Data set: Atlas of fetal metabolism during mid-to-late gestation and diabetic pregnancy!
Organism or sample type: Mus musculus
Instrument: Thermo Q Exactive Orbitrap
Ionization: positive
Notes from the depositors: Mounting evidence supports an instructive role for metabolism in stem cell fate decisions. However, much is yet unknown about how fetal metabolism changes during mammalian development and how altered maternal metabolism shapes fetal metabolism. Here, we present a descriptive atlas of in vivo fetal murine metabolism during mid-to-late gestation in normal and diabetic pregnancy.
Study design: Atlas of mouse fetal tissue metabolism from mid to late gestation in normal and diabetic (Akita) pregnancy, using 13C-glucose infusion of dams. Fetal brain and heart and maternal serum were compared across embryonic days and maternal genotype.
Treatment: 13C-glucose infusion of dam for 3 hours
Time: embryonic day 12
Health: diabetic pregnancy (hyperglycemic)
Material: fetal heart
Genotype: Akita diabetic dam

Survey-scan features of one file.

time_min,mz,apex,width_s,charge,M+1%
20.46,421.3203,4.0e3,17,-,-
20.52,143.0392,1.1e5,252,1,6
20.52,164.9296,2.4e4,182,-,-
20.52,226.9357,2.3e4,169,-,-
20.52,206.9430,2.1e4,166,-,-
20.52,268.8924,2.0e4,169,-,-
20.52,362.8966,9.5e3,176,-,-
20.52,280.9107,8.9e3,152,-,-
20.52,271.2258,5.3e3,177,-,-
20.52,116.1070,5.2e3,59,-,-
20.52,226.9036,4.2e3,42,-,-
20.57,212.1766,5.6e4,49,-,-
20.57,140.9711,5.4e4,166,-,-
20.57,228.9502,2.0e4,163,-,-
20.57,214.9386,1.0e4,159,-,-
20.57,406.8862,8.1e3,156,-,-
20.57,308.8844,7.4e3,80,-,-
20.57,284.9194,6.5e3,142,-,-
20.57,186.9113,6.5e3,77,-,-
20.57,274.9352,6.2e3,159,-,-
20.57,384.9041,6.0e3,145,-,-
20.57,110.0601,5.2e3,159,-,-
20.57,334.0474,5.2e3,149,-,-
20.57,118.1207,4.7e3,28,-,-
20.57,338.8934,3.8e3,24,-,-
20.63,212.1157,1.9e4,38,-,-
20.63,596.2887,4.7e3,56,-,-
20.69,212.0706,1.8e4,28,-,-
20.69,161.9984,5.2e3,149,-,-
20.69,129.0656,4.8e3,63,-,-
20.69,198.1485,4.2e3,60,-,-
20.69,208.1541,4.0e3,42,-,-
20.75,212.0124,4.3e4,42,-,-
20.75,188.9411,7.3e3,163,-,-
20.75,281.9445,6.8e3,149,-,-
20.75,139.0750,5.2e3,166,-,-
20.75,261.1588,4.4e3,31,-,-
20.81,219.9822,3.9e4,179,-,-
20.81,180.9636,1.6e4,163,-,-
20.81,159.1012,5.1e3,197,-,-
20.81,222.9201,4.5e3,69,-,-
20.81,232.1901,4.3e3,24,-,-
20.81,360.9012,4.3e3,114,-,-
20.81,147.1124,3.9e3,76,-,-
20.81,234.0891,3.8e3,38,-,-
20.87,212.1304,5.8e4,17,-,-
20.87,142.9477,3.7e4,182,-,-
20.87,223.9536,7.8e3,159,-,-
20.87,321.9113,7.2e3,173,-,-
20.87,187.9445,7.2e3,156,-,-
20.87,148.0601,5.9e3,201,-,-
20.87,240.9180,5.4e3,131,-,-
20.87,238.8976,5.1e3,76,-,-
20.87,290.2677,4.8e3,31,-,-
20.87,226.1793,4.0e3,45,-,-
20.92,340.9145,1.4e4,186,-,-
20.92,343.8936,5.4e3,149,-,-
20.98,212.1278,7.0e4,100,-,-
20.98,203.9553,3.6e4,169,-,-
20.98,294.0550,1.2e4,169,-,-
20.98,262.9377,1.2e4,163,-,-
20.98,162.0449,1.1e4,228,-,-
20.98,300.9224,9.2e3,162,-,-
20.98,102.0131,7.0e3,180,-,-
20.98,167.0464,6.6e3,177,-,-
20.98,165.0700,6.0e3,114,-,-
20.98,224.9407,5.4e3,138,-,-
20.98,216.1226,5.1e3,129,-,-
20.98,232.1173,5.0e3,111,-,-
21.04,142.0052,3.9e4,166,-,-
21.04,218.9480,3.0e4,169,-,-
21.04,278.9270,8.0e3,145,-,-
21.04,205.1178,5.8e3,166,-,-
21.04,124.0037,5.6e3,135,-,-
21.04,220.9369,4.4e3,104,-,-
21.04,380.0198,4.2e3,52,-,-
21.10,359.9204,5.9e3,149,-,-
21.10,143.0299,5.5e3,38,-,-
21.10,213.1845,5.0e3,42,-,-
21.10,94.0654,4.1e3,56,-,-
21.16,121.9730,4.8e3,94,-,-
21.16,199.9895,4.7e3,118,-,-
21.21,206.1020,5.9e3,194,-,-
21.21,242.9985,4.0e3,31,-,-
21.21,299.2571,3.8e3,18,-,-
21.27,212.0515,1.9e4,63,-,-
21.27,100.0395,4.0e3,38,-,-
21.33,212.1758,5.0e4,90,-,-
21.33,162.0702,8.6e3,190,-,-
21.33,118.1202,4.1e3,17,-,-
21.39,212.1728,1.2e4,28,-,-
21.39,306.9275,8.8e3,159,-,-
21.39,172.1691,5.7e3,126,-,-
21.39,176.1276,5.1e3,100,-,-
21.39,284.9870,4.0e3,31,-,-
21.39,198.0163,3.8e3,38,-,-
21.45,143.0482,5.8e3,156,-,-
21.45,255.2311,3.9e3,42,-,-
21.50,198.9613,1.3e4,159,-,-
21.50,274.9431,1.1e4,169,-,-
21.50,264.9328,9.6e3,156,-,-
21.50,239.9316,8.9e3,156,-,-
21.50,216.0475,7.1e3,163,-,-
21.50,223.0498,7.0e3,218,-,-
21.50,300.9092,6.4e3,139,-,-
21.50,277.9566,5.3e3,128,-,-
21.50,220.9245,5.2e3,115,-,-
21.50,412.0241,5.0e3,28,-,-
21.50,403.9359,4.6e3,28,-,-
21.50,306.1800,4.2e3,31,-,-
21.56,215.9729,2.8e4,156,-,-
21.56,196.9664,1.4e4,163,-,-
21.56,222.9457,8.3e3,159,-,-
21.56,258.9279,6.4e3,138,-,-
21.56,240.9425,5.1e3,128,-,-
21.56,94.0654,4.6e3,72,-,-
21.56,314.1780,4.0e3,48,-,-
21.62,156.0023,1.3e4,152,-,-
21.62,120.0235,1.3e4,204,-,-
21.62,217.9492,1.2e4,152,-,-
21.62,101.0711,4.9e3,45,-,-
21.62,172.1095,4.5e3,17,-,-
21.68,212.0628,5.7e4,21,-,-
21.68,212.1139,2.1e4,24,-,-
21.68,212.0742,1.8e4,55,-,-
21.68,375.9361,4.3e3,45,-,-
21.68,380.0196,4.1e3,28,-,-
21.74,244.9398,4.7e3,108,-,-
21.74,288.1947,4.5e3,31,-,-
21.79,164.0664,1.1e5,204,-,-
21.79,199.9955,2.4e4,163,-,-
21.79,140.9968,1.5e4,222,-,-
21.79,271.0895,9.9e3,156,-,-
21.79,199.9794,8.3e3,159,-,-
21.79,124.0410,7.5e3,152,-,-
21.79,137.0246,5.2e3,24,-,-
21.79,161.0496,5.2e3,21,-,-
21.79,143.0299,4.7e3,58,-,-
21.79,82.0141,4.2e3,111,-,-
21.79,222.1117,4.0e3,35,-,-
21.85,212.1259,4.8e4,31,-,-
21.85,178.9682,2.2e4,156,-,-
21.91,195.9824,3.7e4,169,-,-
21.91,212.1169,1.6e4,62,-,-
21.91,163.0290,1.6e4,225,-,-
21.91,212.0683,9.7e3,41,-,-
21.91,200.9503,9.0e3,156,-,-
21.91,282.9242,6.9e3,142,-,-
21.91,325.9595,4.8e3,110,-,-
21.91,101.0599,4.5e3,135,-,-
21.91,276.0532,4.3e3,41,-,-
21.96,212.1028,5.4e4,78,-,-
21.96,247.9821,1.5e4,152,-,-
21.96,203.9931,8.0e3,159,-,-
21.96,174.9466,5.6e3,145,-,-
22.02,212.0143,3.8e4,62,-,-
22.02,180.0024,1.0e4,156,-,-
22.02,113.0597,7.1e3,249,-,-
22.02,88.0581,7.1e3,221,-,-
22.02,217.0065,6.7e3,142,-,-
22.02,274.9053,5.9e3,86,-,-
22.02,201.9723,5.8e3,138,-,-
22.02,160.9296,5.5e3,142,-,-
22.02,275.9401,5.0e3,69,-,-
22.02,100.0395,3.8e3,21,-,-
22.08,212.0532,1.9e4,41,-,-
22.08,166.0640,1.5e4,194,-,-
22.08,145.0185,1.5e4,242,-,-
22.08,219.9706,9.4e3,156,-,-
22.08,175.9895,6.4e3,138,-,-
22.08,352.0455,4.4e3,44,-,-
22.08,138.0547,4.4e3,34,-,-
22.08,596.2882,4.1e3,27,-,-
22.14,198.0005,2.7e4,186,-,-
22.14,173.0165,2.4e4,159,-,-
22.14,157.0281,1.4e4,187,-,-
22.14,165.0671,1.2e4,184,-,-
22.14,298.9207,5.9e3,145,-,-
22.14,232.1900,4.9e3,28,-,-
22.14,279.0923,4.2e3,89,-,-
22.14,186.9114,4.0e3,38,-,-
22.20,304.9860,6.7e3,149,-,-
22.20,274.9585,5.7e3,114,-,-
22.20,337.9391,5.6e3,131,-,-
22.20,281.9697,4.7e3,76,-,-
22.25,260.9967,1.3e4,152,-,-
22.25,139.0290,9.7e3,180,-,-
22.25,174.0130,9.0e3,138,-,-
22.25,232.1173,5.4e3,62,-,-
22.25,259.9619,5.2e3,135,-,-
22.25,253.9659,4.7e3,65,-,-
22.25,216.1226,4.6e3,38,-,-
22.25,200.9963,4.3e3,27,-,-
22.31,195.9767,2.3e4,134,-,-
22.31,174.0005,2.1e4,156,-,-
22.31,254.0627,8.5e3,156,-,-
22.31,263.9598,6.5e3,156,-,-
22.31,180.0861,6.2e3,187,-,-
22.31,123.0070,4.9e3,58,-,-
22.31,164.0243,4.3e3,31,-,-
